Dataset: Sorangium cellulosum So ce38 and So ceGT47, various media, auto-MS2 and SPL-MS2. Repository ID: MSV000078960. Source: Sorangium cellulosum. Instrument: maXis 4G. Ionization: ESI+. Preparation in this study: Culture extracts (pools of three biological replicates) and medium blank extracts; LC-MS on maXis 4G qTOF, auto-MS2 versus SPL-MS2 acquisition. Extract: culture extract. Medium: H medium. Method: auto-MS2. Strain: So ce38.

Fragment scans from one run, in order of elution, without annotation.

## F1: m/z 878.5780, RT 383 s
702.2084;0.11 | 686.1967;0.10 | 685.2007;0.29 | 684.1976;1.00 | 667.1869;0.16 | 666.1869;0.44 | 497.1498;0.13 | 479.1402;0.12 | 461.1300;0.11 | 394.1066;0.08 | 393.1131;0.15 | 392.1094;0.74 | 376.0975;0.08 | 375.1020;0.13 | 374.0998;0.63 | 346.1015;0.07 | 336.0924;0.09 | 335.0879;0.54 | 318.0798;0.14 | 317.0779;0.50 | 311.1063;0.11 | 293.0985;0.19

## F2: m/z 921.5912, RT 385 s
703.2187;0.09 | 702.2084;0.18 | 686.2010;0.15 | 685.2031;0.43 | 684.1979;1.00 | 668.1862;0.10 | 667.1890;0.23 | 666.1869;0.40 | 648.1780;0.12 | 605.1662;0.11 | 497.1472;0.18 | 479.1420;0.14 | 394.1065;0.10 | 393.1154;0.19 | 392.1090;0.85 | 375.1028;0.13 | 374.0970;0.51 | 336.0923;0.13 | 335.0875;0.64 | 317.0774;0.35 | 311.1089;0.14 | 293.0977;0.19

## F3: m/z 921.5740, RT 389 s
702.2079;0.17 | 686.1984;0.16 | 685.2025;0.35 | 684.1982;1.00 | 667.1898;0.17 | 666.1871;0.60 | 605.1727;0.13 | 530.1773;0.17 | 497.1503;0.14 | 479.1415;0.28 | 393.1126;0.18 | 392.1095;0.91 | 390.0934;0.18 | 375.1005;0.13 | 374.0974;0.49 | 336.0902;0.17 | 335.0874;0.49 | 333.0706;0.17 | 318.0814;0.12 | 317.0773;0.56 | 311.1079;0.18 | 293.0978;0.24

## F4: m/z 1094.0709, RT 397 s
467.2083;0.12 | 453.1954;0.37 | 431.1886;0.15 | 417.1761;0.14 | 399.1624;0.18 | 381.1536;0.14 | 322.1581;0.15 | 321.1915;0.14 | 321.1537;1.00 | 307.1736;0.16 | 307.1377;0.49 | 293.1210;0.35 | 290.1327;0.15 | 289.1284;0.39 | 275.1129;0.14 | 272.1199;0.15 | 271.1176;1.00 | 271.0601;0.31 | 257.1028;0.35 | 253.1071;0.38 | 245.1018;0.26 | 239.0914;0.45

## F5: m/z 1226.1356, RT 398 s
1222.9917;0.20 | 1221.9950;0.58 | 467.2112;0.21 | 454.1985;0.11 | 453.1971;0.35 | 439.1779;0.34 | 431.1895;0.12 | 425.1644;0.13 | 417.1734;0.19 | 322.1575;0.13 | 321.1890;0.12 | 321.1540;1.00 | 307.1380;0.54 | 293.1233;0.25 | 289.1272;0.26 | 275.1122;0.11 | 271.1170;0.66 | 257.1013;0.24 | 253.1060;0.25 | 245.1004;0.11 | 243.0858;0.14 | 239.0910;0.21

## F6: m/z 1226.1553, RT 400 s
1223.9989;0.15 | 1222.9985;0.37 | 1221.9937;1.00 | 453.1948;0.09 | 439.1798;0.06 | 425.1643;0.05 | 321.1547;0.08 | 275.1112;0.05 | 271.1201;0.04 | 271.0557;0.06 | 257.1023;0.08 | 245.1018;0.04

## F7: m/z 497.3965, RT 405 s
392.1086;0.06 | 375.1008;0.05 | 374.0982;0.14 | 346.1052;0.12 | 337.0843;0.08 | 336.0894;0.14 | 335.0880;1.00 | 319.0739;0.07 | 318.0798;0.13 | 317.0772;0.77 | 281.1479;0.04 | 251.9966;0.04 | 250.9997;0.03

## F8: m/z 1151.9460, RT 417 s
699.2234;0.04 | 525.2921;0.05 | 467.2095;0.05 | 431.1912;0.10 | 366.2189;0.04 | 365.2162;0.18 | 351.2012;0.07 | 322.1576;0.15 | 321.1534;0.71 | 307.1390;0.19 | 303.1451;0.05 | 289.1292;0.09 | 285.1385;0.05 | 272.1212;0.04 | 271.1169;0.36 | 253.1056;0.10 | 206.1470;0.13 | 205.1441;1.00 | 188.1355;0.07 | 187.1324;0.46 | 169.1240;0.06 | 161.0813;0.05

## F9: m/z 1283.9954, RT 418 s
599.2530;0.10 | 525.2893;0.10 | 511.2665;0.06 | 467.2124;0.13 | 453.1930;0.05 | 440.1839;0.07 | 439.1795;0.17 | 431.1895;0.08 | 366.2217;0.10 | 365.2166;0.31 | 351.2014;0.08 | 322.1570;0.08 | 321.1532;0.68 | 307.1371;0.21 | 289.1300;0.08 | 271.1179;0.27 | 257.0999;0.13 | 253.1070;0.07 | 245.1015;0.10 | 206.1479;0.14 | 205.1438;1.00 | 187.1329;0.25

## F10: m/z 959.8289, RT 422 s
849.0447;0.09 | 633.3992;0.08 | 616.3921;0.14 | 615.3863;0.12 | 598.3840;0.10 | 597.3752;0.14 | 458.3701;0.30 | 457.3660;0.74 | 440.3590;0.51 | 439.3565;1.00 | 422.3470;0.16 | 421.3459;0.63 | 409.3451;0.10 | 403.3337;0.12 | 381.3146;0.15 | 309.1178;0.08 | 305.0873;0.07 | 233.1891;0.09 | 219.1759;0.08 | 207.1745;0.20 | 201.1634;0.10 | 189.1641;0.07

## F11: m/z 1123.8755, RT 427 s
912.5999;0.08 | 483.2075;0.11 | 481.2262;0.06 | 413.1812;0.16 | 337.1495;0.20 | 324.1371;0.16 | 323.1341;0.67 | 322.1564;0.20 | 321.1913;0.36 | 321.1540;1.00 | 307.1361;0.15 | 289.1271;0.09 | 272.1240;0.09 | 271.1184;0.34 | 269.1025;0.07 | 259.1193;0.08 | 257.1034;0.09 | 255.0845;0.08 | 253.1452;0.07 | 253.1053;0.15 | 161.1145;0.09 | 161.0798;0.12

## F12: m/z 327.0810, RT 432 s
321.1544;0.04 | 310.0775;0.06 | 309.0733;0.20 | 293.0583;0.05 | 292.0647;0.23 | 291.0615;1.00 | 273.0481;0.06 | 250.0202;0.06 | 249.0147;0.06 | 237.0151;0.06 | 236.0109;0.03 | 234.9987;0.03 | 223.0026;0.05 | 209.9922;0.08 | 208.9825;0.10

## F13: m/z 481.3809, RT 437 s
374.0982;0.06 | 346.1036;0.09 | 337.0851;0.02 | 336.0901;0.07 | 335.0875;0.32 | 319.0752;0.07 | 318.0800;0.19 | 317.0773;1.00 | 299.0653;0.03

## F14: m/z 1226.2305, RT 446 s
1223.9917;0.13 | 1222.9966;0.49 | 1221.9938;1.00 | 586.5184;0.07 | 467.2104;0.04 | 453.1946;0.14 | 439.1794;0.05 | 431.1903;0.05 | 417.1785;0.06 | 338.1510;0.05 | 321.1543;0.14 | 307.1389;0.11 | 289.1271;0.04 | 271.1165;0.04 | 253.1081;0.12 | 246.1715;0.04 | 243.0885;0.04

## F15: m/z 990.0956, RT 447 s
350.2230;0.14 | 349.2217;0.57 | 335.2081;0.11 | 321.1551;0.12 | 308.1430;0.09 | 307.1386;0.36 | 290.1320;0.08 | 289.1291;0.10 | 282.1794;0.09 | 281.1747;0.29 | 275.1136;0.08 | 272.1209;0.10 | 271.1183;0.60 | 258.1076;0.09 | 257.1015;0.41 | 253.1080;0.48 | 239.0918;0.21 | 190.1528;0.08 | 189.1486;0.55 | 172.1415;0.16 | 171.1385;1.00 | 161.0823;0.07

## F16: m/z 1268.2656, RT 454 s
972.1270;0.07 | 879.4475;0.07 | 549.2280;0.07 | 481.2635;0.12 | 481.2270;0.08 | 467.2082;0.17 | 449.2019;0.08 | 431.1891;0.15 | 413.1774;0.08 | 323.1614;0.07 | 322.1942;0.10 | 322.1580;0.24 | 321.1900;0.29 | 321.1540;1.00 | 307.1370;0.26 | 289.1287;0.16 | 272.1202;0.09 | 271.1172;0.34 | 257.1035;0.08 | 253.1080;0.15 | 245.1019;0.08 | 161.1208;0.07

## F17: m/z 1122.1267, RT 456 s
467.2107;0.12 | 453.1955;0.38 | 431.1886;0.19 | 417.1745;0.17 | 399.1631;0.13 | 349.2221;0.15 | 335.2064;0.22 | 322.1579;0.17 | 321.1542;1.00 | 307.1383;0.56 | 303.1433;0.11 | 293.1226;0.25 | 289.1279;0.45 | 275.1119;0.14 | 272.1207;0.13 | 271.1180;0.88 | 257.1021;0.31 | 253.1066;0.30 | 239.0913;0.32 | 189.1492;0.14 | 177.0759;0.13 | 171.1386;0.25

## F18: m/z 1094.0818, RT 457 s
467.2088;0.14 | 453.1961;0.38 | 431.1913;0.14 | 399.1624;0.13 | 385.1478;0.15 | 381.1541;0.14 | 335.2060;0.15 | 322.1574;0.20 | 321.1904;0.21 | 321.1544;0.71 | 309.1424;0.17 | 308.1430;0.15 | 307.1384;0.63 | 293.1230;0.32 | 289.1289;0.33 | 275.1140;0.12 | 272.1225;0.18 | 271.1168;1.00 | 257.1009;0.39 | 253.1071;0.53 | 245.1015;0.17 | 239.0905;0.29

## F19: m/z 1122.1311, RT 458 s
467.2117;0.11 | 453.1951;0.21 | 431.1897;0.19 | 337.1866;0.11 | 337.1473;0.12 | 335.2053;0.18 | 322.1578;0.11 | 321.1541;1.00 | 308.1428;0.10 | 307.1382;0.41 | 293.1221;0.14 | 289.1275;0.34 | 275.1129;0.11 | 272.1214;0.14 | 271.1175;0.99 | 257.1017;0.28 | 253.1075;0.28 | 245.1021;0.16 | 239.0917;0.20 | 177.0763;0.17 | 171.1376;0.20 | 161.0814;0.11

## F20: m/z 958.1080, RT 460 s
649.3929;0.07 | 631.3850;0.08 | 613.3698;0.11 | 474.3632;0.05 | 473.3613;0.19 | 457.3583;0.06 | 456.3535;0.27 | 455.3503;1.00 | 440.3596;0.07 | 439.3489;0.10 | 438.3432;0.33 | 437.3396;0.92 | 420.3344;0.05 | 419.3308;0.17 | 397.3112;0.06 | 379.2977;0.06 | 329.2492;0.06 | 311.2354;0.06 | 305.0839;0.05 | 271.1174;0.08 | 261.1830;0.07 | 219.1748;0.06

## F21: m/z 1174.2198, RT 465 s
627.2848;0.07 | 481.2638;0.09 | 481.2268;0.08 | 467.2114;0.15 | 439.1798;0.13 | 432.1930;0.05 | 431.1902;0.13 | 322.1938;0.07 | 322.1572;0.17 | 321.1905;0.35 | 321.1541;1.00 | 308.1411;0.07 | 307.1380;0.33 | 303.1426;0.05 | 289.1284;0.16 | 285.1329;0.05 | 272.1204;0.07 | 271.1176;0.44 | 257.1018;0.10 | 253.1073;0.16 | 239.0919;0.06 | 161.1172;0.05

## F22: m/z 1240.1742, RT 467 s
481.2624;0.06 | 481.2272;0.07 | 467.2113;0.11 | 440.1835;0.06 | 439.1806;0.21 | 431.1902;0.10 | 322.1935;0.04 | 322.1573;0.16 | 321.1905;0.31 | 321.1547;1.00 | 308.1424;0.04 | 307.1386;0.26 | 303.1437;0.05 | 293.1229;0.05 | 289.1278;0.13 | 275.1122;0.06 | 272.1211;0.05 | 271.1178;0.38 | 257.1019;0.09 | 253.1072;0.11 | 243.0866;0.05 | 239.0912;0.05

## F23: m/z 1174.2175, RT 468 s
599.2471;0.05 | 481.2617;0.09 | 481.2281;0.06 | 467.2100;0.16 | 440.1846;0.09 | 439.1816;0.11 | 431.1906;0.17 | 417.1745;0.06 | 322.1940;0.07 | 322.1572;0.14 | 321.1908;0.29 | 321.1540;1.00 | 307.1376;0.31 | 293.1215;0.05 | 289.1273;0.11 | 272.1200;0.07 | 271.1176;0.39 | 257.1015;0.09 | 253.1412;0.06 | 253.1078;0.25 | 246.1697;0.09 | 239.0895;0.06

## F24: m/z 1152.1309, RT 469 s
484.2065;0.05 | 483.2070;0.14 | 481.2281;0.03 | 463.2201;0.03 | 349.2221;0.21 | 325.1378;0.04 | 324.1369;0.11 | 323.1332;0.68 | 322.1574;0.20 | 321.1541;1.00 | 303.1428;0.08 | 289.1277;0.04 | 281.1749;0.04 | 273.0972;0.07 | 272.1223;0.04 | 271.1176;0.19 | 255.0847;0.04 | 253.1077;0.06 | 217.1067;0.04 | 189.1488;0.10 | 171.1384;0.24 | 161.0806;0.09

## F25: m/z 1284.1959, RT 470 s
643.2780;0.08 | 509.2932;0.07 | 484.2101;0.10 | 483.2049;0.29 | 481.2257;0.08 | 455.1742;0.10 | 453.1974;0.06 | 350.2244;0.06 | 349.2216;0.30 | 324.1367;0.16 | 323.1329;0.62 | 322.1587;0.17 | 321.1546;1.00 | 303.1452;0.06 | 293.1226;0.10 | 281.1741;0.08 | 275.1136;0.07 | 271.1180;0.14 | 257.1020;0.06 | 253.1088;0.05 | 189.1488;0.11 | 171.1389;0.11

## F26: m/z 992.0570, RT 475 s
989.4935;0.07 | 891.4323;0.07 | 873.2518;0.08 | 789.4053;0.08 | 415.1566;0.13 | 350.2220;0.07 | 349.2209;0.35 | 324.1377;0.14 | 323.1327;0.88 | 322.1567;0.27 | 321.1541;1.00 | 303.1434;0.11 | 289.1273;0.11 | 281.1747;0.07 | 273.0978;0.10 | 271.1174;0.41 | 255.0884;0.08 | 213.0741;0.08 | 189.1487;0.21 | 172.1437;0.08 | 171.1388;0.44 | 161.0820;0.15

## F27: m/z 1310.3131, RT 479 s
495.2793;0.20 | 467.2112;0.26 | 454.1990;0.13 | 453.1958;0.65 | 431.1901;0.31 | 417.1751;0.27 | 381.1535;0.17 | 350.2249;0.14 | 349.2221;0.64 | 335.2065;0.37 | 321.1541;0.45 | 307.1389;0.86 | 293.1224;0.17 | 289.1276;0.18 | 281.1753;0.16 | 272.1210;0.14 | 271.1177;1.00 | 257.1014;0.19 | 253.1078;0.40 | 239.0911;0.17 | 189.1487;0.27 | 171.1387;0.28

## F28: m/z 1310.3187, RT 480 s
495.2777;0.25 | 467.2115;0.15 | 454.1989;0.12 | 453.1957;0.52 | 431.1897;0.25 | 417.1740;0.22 | 381.1551;0.16 | 350.2256;0.18 | 349.2213;0.61 | 335.2065;0.36 | 321.1540;0.38 | 307.1389;0.70 | 293.1231;0.14 | 289.1275;0.16 | 281.1755;0.15 | 272.1207;0.16 | 271.1171;1.00 | 257.1016;0.24 | 253.1065;0.54 | 239.0899;0.14 | 189.1487;0.13 | 171.1381;0.24

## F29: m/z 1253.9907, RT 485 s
468.2166;0.10 | 467.2129;0.30 | 453.1959;0.32 | 449.2002;0.11 | 431.1896;0.44 | 417.1727;0.23 | 413.2175;0.12 | 399.1652;0.17 | 381.1522;0.17 | 322.1570;0.18 | 321.1921;0.35 | 321.1546;1.00 | 308.1421;0.22 | 307.1393;0.64 | 293.1206;0.10 | 289.1279;0.33 | 272.1193;0.18 | 271.1169;0.95 | 257.1019;0.33 | 253.1069;0.53 | 245.1003;0.12 | 239.0920;0.19

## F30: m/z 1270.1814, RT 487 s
483.2058;0.14 | 469.1904;0.22 | 467.2117;0.15 | 453.1957;0.21 | 439.1784;0.29 | 431.1904;0.28 | 349.2219;0.52 | 335.2088;0.19 | 324.1364;0.16 | 323.1332;0.89 | 322.1585;0.18 | 321.1546;1.00 | 307.1382;0.68 | 293.1233;0.21 | 289.1274;0.29 | 275.1117;0.15 | 271.1181;0.80 | 257.1022;0.29 | 253.1074;0.32 | 189.1484;0.16 | 171.1382;0.22 | 161.0807;0.12

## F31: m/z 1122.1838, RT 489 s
481.2622;0.09 | 467.2104;0.12 | 453.1953;0.12 | 431.1894;0.17 | 417.1739;0.09 | 399.1640;0.08 | 335.2063;0.09 | 322.1571;0.23 | 321.1894;0.15 | 321.1540;1.00 | 307.1378;0.33 | 290.1305;0.07 | 289.1277;0.24 | 272.1211;0.10 | 271.1176;0.70 | 257.1015;0.19 | 253.1069;0.24 | 245.1030;0.08 | 239.0915;0.18 | 189.1478;0.08 | 171.1381;0.12 | 161.0809;0.09

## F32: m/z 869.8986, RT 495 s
853.3782;0.11 | 852.3721;0.43 | 851.3718;1.00 | 834.3660;0.10 | 833.3574;0.16 | 780.3333;0.09 | 732.3413;0.23 | 731.3391;0.59 | 713.3301;0.09 | 683.3073;0.09 | 660.2993;0.09 | 612.2660;0.19 | 595.2537;0.09 | 594.2545;0.21 | 555.2430;0.08 | 456.2082;0.08 | 454.1962;0.14 | 417.2013;0.08 | 396.1697;0.13 | 315.1471;0.10 | 258.1240;0.12 | 210.0872;0.15

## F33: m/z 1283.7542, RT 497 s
497.2216;0.12 | 467.2111;0.15 | 439.1810;0.26 | 431.1904;0.10 | 365.2163;0.18 | 349.2211;0.55 | 338.1518;0.12 | 337.1492;0.76 | 323.1328;0.12 | 322.1583;0.24 | 321.1549;1.00 | 307.1385;0.42 | 293.1229;0.14 | 289.1279;0.17 | 287.1113;0.10 | 275.1109;0.12 | 271.1176;0.48 | 257.1011;0.16 | 253.1073;0.18 | 189.1485;0.15 | 171.1385;0.12 | 161.0811;0.10

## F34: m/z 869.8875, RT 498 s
853.3738;0.17 | 852.3752;0.59 | 851.3705;1.00 | 833.3619;0.19 | 732.3405;0.32 | 731.3381;0.63 | 713.3253;0.13 | 683.3000;0.14 | 665.2903;0.12 | 613.2659;0.13 | 612.2625;0.32 | 594.2552;0.26 | 576.2430;0.18 | 537.2357;0.13 | 474.2220;0.13 | 456.2096;0.19 | 454.1973;0.29 | 396.1666;0.14 | 315.1452;0.13 | 258.1236;0.22 | 228.1619;0.15 | 210.0881;0.30

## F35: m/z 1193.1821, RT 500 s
467.2144;0.05 | 453.1972;0.06 | 439.1814;0.04 | 431.1926;0.08 | 406.2431;0.09 | 349.2225;0.08 | 337.1506;0.04 | 321.1543;0.24 | 308.1380;0.04 | 307.1381;0.08 | 293.1215;0.04 | 289.1252;0.08 | 272.1204;0.05 | 271.1171;0.17 | 257.1014;0.05 | 253.1085;0.09 | 247.1728;0.26 | 246.1704;1.00 | 245.1042;0.04 | 239.0911;0.07 | 229.1629;0.14 | 228.1600;0.68

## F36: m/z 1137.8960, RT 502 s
483.2050;0.14 | 469.1900;0.15 | 467.2113;0.13 | 431.1900;0.15 | 350.2262;0.11 | 349.2221;0.39 | 324.1359;0.17 | 323.1340;1.00 | 322.1577;0.15 | 321.1546;0.82 | 309.1184;0.12 | 308.1441;0.11 | 307.1385;0.63 | 289.1288;0.29 | 281.1755;0.16 | 272.1207;0.17 | 271.1180;0.75 | 257.1014;0.15 | 253.1076;0.36 | 239.0918;0.17 | 189.1495;0.39 | 171.1388;0.28

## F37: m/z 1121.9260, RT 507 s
467.2109;0.13 | 453.1947;0.20 | 431.1914;0.15 | 417.1751;0.12 | 413.1779;0.11 | 399.1630;0.12 | 350.2235;0.13 | 349.2224;0.39 | 322.1553;0.15 | 321.1541;1.00 | 308.1422;0.13 | 307.1382;0.65 | 293.1234;0.17 | 289.1288;0.28 | 275.1127;0.13 | 272.1215;0.14 | 271.1175;0.89 | 257.1021;0.32 | 253.1067;0.39 | 239.0921;0.30 | 189.1493;0.18 | 171.1388;0.38

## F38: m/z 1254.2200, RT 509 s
467.2125;0.36 | 453.1934;0.37 | 439.1797;0.50 | 431.1903;0.32 | 417.1744;0.22 | 381.1545;0.13 | 349.2220;0.52 | 335.2059;0.16 | 322.1568;0.17 | 321.1538;0.84 | 308.1418;0.20 | 307.1385;1.00 | 293.1227;0.27 | 289.1285;0.37 | 272.1212;0.18 | 271.1171;0.98 | 257.1028;0.33 | 253.1076;0.41 | 243.0861;0.17 | 239.0912;0.17 | 189.1491;0.21 | 171.1389;0.26

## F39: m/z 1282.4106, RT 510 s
467.2107;0.22 | 453.1949;0.21 | 439.1801;0.29 | 431.1895;0.16 | 349.2215;0.39 | 337.1498;0.60 | 335.2043;0.13 | 323.1336;0.12 | 322.1562;0.21 | 321.1542;1.00 | 308.1420;0.11 | 307.1385;0.56 | 293.1231;0.17 | 289.1284;0.25 | 287.1126;0.12 | 275.1126;0.24 | 272.1207;0.15 | 271.1180;0.57 | 257.1022;0.20 | 253.1066;0.24 | 239.0920;0.11 | 171.1385;0.14

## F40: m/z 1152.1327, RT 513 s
497.2225;0.10 | 467.2121;0.10 | 447.1847;0.14 | 431.1895;0.10 | 349.2212;0.38 | 338.1530;0.12 | 337.1490;0.61 | 322.1570;0.13 | 321.1543;1.00 | 307.1381;0.43 | 303.1429;0.09 | 289.1282;0.22 | 287.1109;0.14 | 281.1756;0.10 | 272.1204;0.09 | 271.1179;0.64 | 269.1029;0.17 | 257.1021;0.14 | 253.1073;0.27 | 239.0916;0.09 | 189.1489;0.19 | 171.1388;0.37

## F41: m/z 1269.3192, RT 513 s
613.2675;0.10 | 467.2112;0.29 | 453.1955;0.26 | 439.1815;0.26 | 431.1910;0.28 | 417.1763;0.18 | 350.2258;0.14 | 349.2220;0.44 | 337.1487;0.37 | 335.2068;0.16 | 322.1566;0.21 | 321.1545;1.00 | 308.1421;0.15 | 307.1388;0.75 | 293.1234;0.13 | 289.1277;0.27 | 272.1211;0.13 | 271.1177;0.91 | 257.1024;0.21 | 253.1077;0.39 | 239.0907;0.13 | 171.1387;0.12

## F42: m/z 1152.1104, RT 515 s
467.2095;0.14 | 447.1874;0.13 | 431.1909;0.15 | 349.2215;0.54 | 338.1527;0.12 | 337.1495;0.80 | 335.2054;0.15 | 322.1561;0.18 | 321.1538;1.00 | 307.1388;0.56 | 289.1279;0.27 | 287.1124;0.16 | 281.1741;0.17 | 272.1215;0.13 | 271.1172;0.74 | 269.1024;0.09 | 257.1021;0.12 | 253.1072;0.34 | 239.0915;0.11 | 189.1487;0.27 | 171.1388;0.37 | 161.0810;0.10

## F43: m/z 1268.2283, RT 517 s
854.3875;0.06 | 853.3850;0.09 | 836.3768;0.05 | 835.3771;0.07 | 481.2616;0.06 | 481.2273;0.08 | 468.2137;0.07 | 467.2126;0.12 | 431.1914;0.12 | 399.1657;0.06 | 322.1935;0.07 | 322.1585;0.18 | 321.1904;0.32 | 321.1545;1.00 | 307.1380;0.24 | 303.1436;0.05 | 289.1282;0.12 | 272.1212;0.07 | 271.1178;0.46 | 257.1020;0.06 | 253.1062;0.14 | 239.0931;0.06

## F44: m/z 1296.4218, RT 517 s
627.2823;0.05 | 509.2942;0.05 | 481.2269;0.08 | 467.2119;0.12 | 449.2025;0.04 | 432.1930;0.04 | 431.1897;0.12 | 350.2246;0.08 | 349.2216;0.35 | 335.2047;0.06 | 322.1574;0.16 | 321.1544;1.00 | 307.1389;0.20 | 303.1423;0.05 | 289.1275;0.15 | 281.1744;0.06 | 272.1218;0.06 | 271.1179;0.34 | 257.1016;0.04 | 253.1073;0.14 | 189.1492;0.10 | 171.1383;0.14

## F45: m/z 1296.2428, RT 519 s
641.3004;0.05 | 509.2953;0.08 | 481.2274;0.07 | 467.2112;0.13 | 431.1891;0.15 | 413.1773;0.06 | 365.2163;0.07 | 350.2245;0.07 | 349.2216;0.40 | 335.2057;0.05 | 322.1580;0.18 | 321.1544;1.00 | 308.1421;0.05 | 307.1386;0.23 | 289.1289;0.17 | 281.1753;0.06 | 272.1201;0.06 | 271.1179;0.39 | 257.1017;0.05 | 253.1063;0.13 | 189.1487;0.13 | 171.1382;0.13

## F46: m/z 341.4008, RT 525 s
326.1998;0.05 | 325.1978;0.19 | 324.1957;1.00 | 309.1722;0.05 | 306.1844;0.09 | 283.1861;0.04 | 282.1856;0.09 | 271.1441;0.04 | 269.2091;0.05 | 268.2063;0.24 | 268.1329;0.07 | 267.1964;0.07 | 264.1765;0.14 | 242.1162;0.09 | 236.1033;0.04 | 232.1154;0.06 | 231.1135;0.04 | 228.1050;0.05 | 218.1008;0.04 | 217.0978;0.06 | 202.0878;0.04 | 200.0713;0.07

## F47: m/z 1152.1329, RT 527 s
467.2108;0.11 | 447.1852;0.14 | 431.1918;0.13 | 350.2249;0.08 | 349.2213;0.43 | 338.1528;0.13 | 337.1491;0.61 | 323.1339;0.09 | 322.1574;0.21 | 321.1544;1.00 | 307.1388;0.48 | 289.1277;0.26 | 287.1131;0.22 | 281.1739;0.14 | 272.1201;0.08 | 271.1182;0.80 | 269.1022;0.15 | 257.1015;0.16 | 253.1066;0.32 | 189.1486;0.23 | 171.1387;0.39 | 161.0814;0.09

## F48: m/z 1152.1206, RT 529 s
483.2079;0.15 | 467.2101;0.16 | 447.1834;0.17 | 431.1896;0.23 | 399.1619;0.18 | 349.2235;0.55 | 338.1523;0.19 | 337.1480;0.66 | 335.2057;0.22 | 322.1568;0.13 | 321.1535;0.95 | 307.1388;0.66 | 289.1273;0.21 | 287.1112;0.12 | 281.1751;0.15 | 272.1206;0.12 | 271.1185;1.00 | 269.1024;0.15 | 257.1027;0.16 | 253.1075;0.34 | 189.1490;0.12 | 171.1392;0.20

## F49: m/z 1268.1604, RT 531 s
481.2267;0.07 | 467.2115;0.10 | 440.1844;0.05 | 439.1812;0.23 | 431.1906;0.09 | 350.2258;0.07 | 349.2226;0.35 | 335.2060;0.05 | 322.1577;0.16 | 321.1552;1.00 | 307.1390;0.23 | 303.1433;0.05 | 293.1236;0.06 | 289.1283;0.12 | 275.1127;0.06 | 272.1212;0.05 | 271.1183;0.35 | 257.1022;0.08 | 253.1074;0.11 | 245.1021;0.05 | 189.1491;0.09 | 171.1388;0.13

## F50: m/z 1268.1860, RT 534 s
481.2267;0.05 | 467.2123;0.10 | 440.1837;0.05 | 439.1807;0.22 | 431.1908;0.08 | 350.2251;0.06 | 349.2222;0.36 | 335.2064;0.05 | 322.1581;0.14 | 321.1549;1.00 | 307.1385;0.24 | 303.1439;0.04 | 293.1233;0.06 | 289.1281;0.10 | 275.1131;0.06 | 272.1206;0.05 | 271.1181;0.35 | 257.1021;0.09 | 253.1075;0.11 | 243.0865;0.05 | 189.1490;0.09 | 171.1388;0.11

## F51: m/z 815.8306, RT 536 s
431.1924;0.08 | 349.2220;0.13 | 331.2103;0.08 | 322.1568;0.08 | 321.1541;0.71 | 307.1380;0.41 | 289.1281;0.25 | 285.1324;0.09 | 281.1776;0.22 | 272.1221;0.21 | 271.1176;1.00 | 257.1004;0.26 | 254.1098;0.08 | 253.1081;0.43 | 245.1042;0.17 | 239.0913;0.14 | 229.1062;0.09 | 209.0814;0.13 | 189.1493;0.33 | 172.1430;0.09 | 171.1382;0.43 | 161.0825;0.10

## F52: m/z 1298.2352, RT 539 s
1282.6427;0.05 | 1281.6438;0.09 | 1165.5846;0.06 | 498.2242;0.07 | 497.2234;0.11 | 481.2247;0.06 | 469.1929;0.05 | 453.1963;0.08 | 350.2233;0.07 | 349.2212;0.35 | 338.1530;0.11 | 337.1494;0.52 | 323.1599;0.05 | 322.1583;0.18 | 321.1544;1.00 | 303.1459;0.06 | 293.1228;0.08 | 275.1143;0.09 | 271.1167;0.23 | 257.1021;0.10 | 189.1490;0.14 | 171.1385;0.18

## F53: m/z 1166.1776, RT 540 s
509.3000;0.05 | 498.2226;0.09 | 497.2222;0.07 | 481.2230;0.05 | 461.2030;0.06 | 351.2278;0.08 | 350.2248;0.07 | 349.2217;0.47 | 338.1512;0.13 | 337.1493;0.56 | 322.1580;0.27 | 321.1540;1.00 | 303.1447;0.08 | 289.1302;0.09 | 281.1754;0.11 | 271.1181;0.21 | 269.1014;0.09 | 253.1083;0.07 | 217.1080;0.05 | 189.1480;0.21 | 171.1383;0.35 | 161.0805;0.13

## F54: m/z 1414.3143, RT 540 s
627.2852;0.17 | 599.2523;0.14 | 509.2935;0.09 | 495.2784;0.12 | 467.2124;0.32 | 453.1956;0.31 | 439.1803;0.35 | 431.1915;0.22 | 417.1742;0.17 | 399.1649;0.13 | 350.2247;0.11 | 349.2212;0.60 | 322.1576;0.17 | 321.1544;1.00 | 307.1388;0.51 | 293.1232;0.11 | 289.1280;0.22 | 271.1180;0.60 | 257.1029;0.18 | 253.1076;0.29 | 189.1486;0.12 | 171.1392;0.13

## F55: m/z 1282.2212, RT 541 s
627.2881;0.08 | 467.2113;0.22 | 453.1967;0.25 | 431.1900;0.19 | 417.1757;0.16 | 399.1634;0.11 | 350.2253;0.14 | 349.2213;0.45 | 335.2055;0.10 | 322.1575;0.24 | 321.1542;1.00 | 308.1412;0.09 | 307.1385;0.48 | 289.1283;0.18 | 281.1750;0.07 | 272.1201;0.12 | 271.1179;0.62 | 257.1026;0.18 | 253.1073;0.25 | 239.0921;0.13 | 189.1485;0.10 | 171.1389;0.18

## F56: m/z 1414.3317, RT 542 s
787.3598;0.13 | 627.2836;0.19 | 599.2545;0.21 | 509.2926;0.14 | 467.2112;0.31 | 453.1934;0.35 | 439.1798;0.33 | 431.1914;0.34 | 417.1753;0.21 | 399.1654;0.12 | 350.2273;0.14 | 349.2215;0.69 | 322.1576;0.12 | 321.1544;1.00 | 308.1459;0.16 | 307.1386;0.46 | 293.1226;0.12 | 289.1296;0.24 | 271.1176;0.77 | 257.1016;0.26 | 253.1065;0.27 | 245.1019;0.12

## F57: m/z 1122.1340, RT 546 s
481.2294;0.08 | 467.2102;0.10 | 431.1911;0.11 | 417.1752;0.10 | 399.1646;0.07 | 350.2260;0.08 | 349.2218;0.52 | 322.1577;0.15 | 321.1541;1.00 | 308.1414;0.12 | 307.1387;0.63 | 289.1278;0.28 | 281.1752;0.10 | 272.1206;0.12 | 271.1178;0.62 | 257.1017;0.23 | 253.1073;0.24 | 245.1019;0.08 | 239.0923;0.10 | 189.1488;0.20 | 171.1386;0.36 | 161.0822;0.10

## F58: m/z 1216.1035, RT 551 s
671.2285;0.23 | 511.1565;0.47 | 467.2078;0.22 | 441.3679;0.22 | 431.1851;0.28 | 413.1830;0.20 | 402.1189;0.20 | 401.1170;0.56 | 399.1585;0.28 | 381.1547;0.47 | 351.0842;0.64 | 322.1574;0.25 | 321.1538;1.00 | 307.1382;0.43 | 289.1272;0.29 | 272.1180;0.22 | 271.1169;0.92 | 257.1031;0.47 | 253.1063;0.43 | 241.0489;0.45 | 171.1370;0.35

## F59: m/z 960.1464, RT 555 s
617.3998;0.05 | 600.3961;0.10 | 599.3934;0.21 | 581.3801;0.07 | 443.3772;0.06 | 442.3751;0.33 | 441.3723;1.00 | 425.3670;0.07 | 424.3644;0.35 | 423.3615;0.89 | 405.3499;0.12 | 383.3296;0.07 | 339.0916;0.06 | 321.1541;0.05 | 321.0813;0.09 | 315.2680;0.06 | 247.2054;0.05 | 233.1899;0.05 | 221.1898;0.07 | 219.1746;0.06 | 203.1793;0.08 | 163.0606;0.09

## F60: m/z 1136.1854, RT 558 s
481.2258;0.04 | 467.2114;0.08 | 431.1901;0.10 | 399.1646;0.04 | 350.2259;0.06 | 349.2225;0.31 | 335.2068;0.05 | 322.1579;0.15 | 321.1550;1.00 | 307.1388;0.23 | 303.1443;0.04 | 289.1281;0.16 | 281.1747;0.08 | 272.1206;0.07 | 271.1182;0.46 | 257.1020;0.06 | 253.1074;0.16 | 245.1024;0.06 | 239.0914;0.04 | 189.1493;0.17 | 171.1389;0.25 | 161.0815;0.05

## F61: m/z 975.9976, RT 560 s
669.3656;0.12 | 627.2838;0.16 | 509.2944;0.12 | 481.2248;0.16 | 467.2109;0.14 | 431.1929;0.17 | 399.1631;0.12 | 349.2213;0.45 | 322.1571;0.34 | 321.1543;1.00 | 307.1374;0.45 | 289.1267;0.28 | 281.1741;0.15 | 272.1218;0.23 | 271.1174;0.85 | 257.1024;0.16 | 254.1118;0.11 | 253.1086;0.32 | 245.1008;0.14 | 189.1488;0.30 | 171.1388;0.47 | 161.0834;0.14

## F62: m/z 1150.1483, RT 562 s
669.3644;0.03 | 509.2957;0.03 | 481.2288;0.04 | 431.1910;0.03 | 413.1790;0.03 | 350.2256;0.06 | 349.2217;0.34 | 323.1605;0.05 | 322.1578;0.16 | 321.1548;1.00 | 303.1431;0.06 | 289.1280;0.04 | 285.1326;0.03 | 281.1747;0.06 | 272.1217;0.03 | 271.1177;0.21 | 253.1069;0.04 | 217.1074;0.03 | 189.1492;0.13 | 172.1421;0.03 | 171.1387;0.22 | 161.0811;0.03

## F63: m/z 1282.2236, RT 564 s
509.2944;0.04 | 481.2270;0.07 | 453.1960;0.08 | 435.1855;0.04 | 431.1902;0.05 | 413.1798;0.04 | 350.2260;0.11 | 349.2212;0.38 | 322.1573;0.16 | 321.1544;1.00 | 307.1387;0.10 | 303.1436;0.05 | 293.1232;0.10 | 289.1276;0.05 | 281.1738;0.05 | 275.1127;0.13 | 272.1206;0.04 | 271.1174;0.25 | 257.1018;0.09 | 253.1077;0.06 | 189.1488;0.14 | 171.1387;0.11
